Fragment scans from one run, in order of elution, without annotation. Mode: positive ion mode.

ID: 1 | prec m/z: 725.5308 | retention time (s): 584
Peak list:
    115.1114 <22>
    117.0907 <9>
    159.1347 <9>
    173.1532 <21>
    233.1617 <11>
    429.2841 <8>
    714.0353 <10>
    714.5248 <16>
    721.5675 <7>
    722.0422 <8>
    722.5499 <72>
    723.0504 <100>
    723.5624 <48>
    725.5306 <67>

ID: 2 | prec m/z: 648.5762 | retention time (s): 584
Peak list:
    175.9534 <10>
    199.1150 <11>
    254.1405 <10>
    255.2330 <100>
    256.2353 <40>
    309.2805 <14>
    323.2650 <17>
    337.1045 <65>
    395.3658 <17>
    449.3527 <26>
    646.5081 <20>
    646.5974 <13>
    646.8654 <10>
    648.5759 <60>

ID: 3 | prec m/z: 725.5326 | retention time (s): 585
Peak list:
    115.1142 <17>
    173.1547 <36>
    175.1327 <7>
    231.1983 <10>
    281.2477 <5>
    371.2480 <8>
    717.0229 <8>
    721.6345 <5>
    722.2010 <5>
    722.5518 <70>
    722.8779 <6>
    723.0532 <100>
    723.5609 <94>
    725.5283 <63>

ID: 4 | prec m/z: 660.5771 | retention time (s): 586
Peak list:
    117.0912 <13>
    227.2075 <14>
    253.2178 <8>
    255.2385 <18>
    281.2459 <44>
    282.2491 <15>
    283.2622 <39>
    284.2598 <8>
    309.2780 <24>
    340.1579 <8>
    643.5419 <13>
    646.5923 <9>
    658.5013 <10>
    660.5746 <100>

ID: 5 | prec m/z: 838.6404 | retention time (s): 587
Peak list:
    115.1133 <15>
    117.0899 <25>
    173.1542 <16>
    175.1296 <16>
    231.1952 <16>
    233.1686 <16>
    269.2469 <14>
    270.2484 <12>
    273.2119 <10>
    369.2593 <11>
    830.1281 <11>
    835.7156 <19>
    836.0072 <11>
    838.6379 <100>

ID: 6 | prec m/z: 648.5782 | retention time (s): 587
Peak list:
    255.2321 <100>
    256.2370 <37>
    309.2724 <11>
    337.1056 <45>
    338.1080 <14>
    344.2482 <13>
    387.3089 <11>
    395.3704 <23>
    396.3745 <23>
    413.7852 <11>
    450.3514 <13>
    534.3701 <11>
    646.5165 <13>
    648.5776 <86>

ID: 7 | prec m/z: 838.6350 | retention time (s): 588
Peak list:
    101.0969 <14>
    115.1115 <17>
    117.0905 <24>
    173.1559 <17>
    203.1730 <11>
    227.1967 <15>
    231.1877 <17>
    233.1762 <17>
    269.2463 <37>
    291.1700 <10>
    309.2804 <12>
    833.5126 <11>
    836.0185 <10>
    838.6335 <100>

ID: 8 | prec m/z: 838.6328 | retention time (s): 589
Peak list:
    117.0909 <19>
    172.8415 <11>
    173.1537 <29>
    231.1972 <16>
    232.2007 <10>
    236.2327 <9>
    255.1606 <10>
    269.2448 <34>
    270.2510 <17>
    371.2463 <10>
    429.2838 <12>
    439.1712 <9>
    527.3737 <12>
    838.6371 <100>

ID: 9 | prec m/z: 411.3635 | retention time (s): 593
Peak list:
    123.9427 <9>
    139.9111 <6>
    141.0636 <7>
    141.1132 <8>
    163.1140 <6>
    203.1756 <6>
    227.1772 <6>
    255.9044 <7>
    271.9837 <7>
    276.2800 <6>
    352.8825 <7>
    409.1824 <6>
    409.3203 <10>
    411.3609 <100>

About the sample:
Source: Homo sapiens
MS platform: maXis
Material: skin swab
Dataset: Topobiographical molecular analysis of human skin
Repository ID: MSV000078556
